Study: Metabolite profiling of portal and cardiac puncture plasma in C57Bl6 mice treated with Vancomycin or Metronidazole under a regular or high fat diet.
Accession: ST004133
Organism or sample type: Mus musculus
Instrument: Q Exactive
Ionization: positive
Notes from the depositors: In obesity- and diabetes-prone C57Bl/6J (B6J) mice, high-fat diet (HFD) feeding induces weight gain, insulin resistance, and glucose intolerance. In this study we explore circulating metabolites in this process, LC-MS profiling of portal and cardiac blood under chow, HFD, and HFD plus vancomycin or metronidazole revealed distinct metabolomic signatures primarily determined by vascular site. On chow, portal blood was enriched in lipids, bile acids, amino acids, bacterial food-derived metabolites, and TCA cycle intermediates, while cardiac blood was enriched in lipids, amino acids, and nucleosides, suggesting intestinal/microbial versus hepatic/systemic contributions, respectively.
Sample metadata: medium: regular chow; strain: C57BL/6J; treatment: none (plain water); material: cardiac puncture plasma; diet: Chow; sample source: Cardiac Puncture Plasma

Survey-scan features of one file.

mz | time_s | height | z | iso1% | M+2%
171.185 | 365 | 2.2e5 | - | - | -
228.267 | 365 | 4.5e5 | 1 | 19 | -
202.052 | 365 | 4.5e5 | - | - | -
432.277 | 366 | 1.3e6 | 1 | 23 | 4
300.197 | 366 | 1.2e6 | 1 | 17 | 5
430.227 | 366 | 5.1e5 | 1 | 20 | -
397.643 | 366 | 1.7e5 | 2 | 44 | -
228.096 | 367 | 1.4e6 | 1 | 10 | -
101.070 | 367 | 5.1e5 | - | - | -
124.086 | 368 | 5.1e5 | - | - | -
274.089 | 368 | 4.4e5 | 1 | 12 | -
477.167 | 368 | 4.0e5 | 1 | 19 | -
300.287 | 368 | 3.8e5 | 1 | 25 | -
628.324 | 368 | 3.0e5 | 1 | 31 | -
173.106 | 368 | 1.1e6 | 1 | 11 | -
516.298 | 368 | 1.1e6 | 1 | 24 | 7
223.106 | 368 | 1.2e6 | 1 | 13 | -
201.112 | 368 | 5.4e5 | 1 | 13 | -
75.099 | 368 | 2.3e5 | - | - | -
521.254 | 368 | 2.0e5 | 1 | 27 | -
86.060 | 369 | 7.9e5 | - | - | -
102.127 | 369 | 7.0e5 | 1 | 8 | -
173.077 | 369 | 3.8e5 | - | - | -
103.955 | 369 | 1.7e5 | - | - | -
124.075 | 369 | 2.9e5 | - | - | -
292.225 | 369 | 2.1e5 | 1 | 21 | -
121.965 | 369 | 1.9e5 | - | - | -
195.115 | 369 | 1.7e5 | - | - | -
264.078 | 370 | 1.2e6 | 1 | 12 | -
81.016 | 370 | 9.7e5 | - | - | -
280.073 | 370 | 2.7e5 | - | - | -
221.044 | 370 | 2.2e5 | - | - | -
127.072 | 370 | 1.8e5 | - | - | -
171.148 | 370 | 5.5e5 | - | - | -
132.047 | 370 | 2.3e5 | - | - | -
274.181 | 371 | 4.1e5 | - | - | -
338.084 | 371 | 2.3e5 | - | - | -
120.065 | 371 | 1.7e5 | - | - | -
86.059 | 371 | 1.1e6 | - | - | -
353.097 | 371 | 3.7e5 | - | - | -
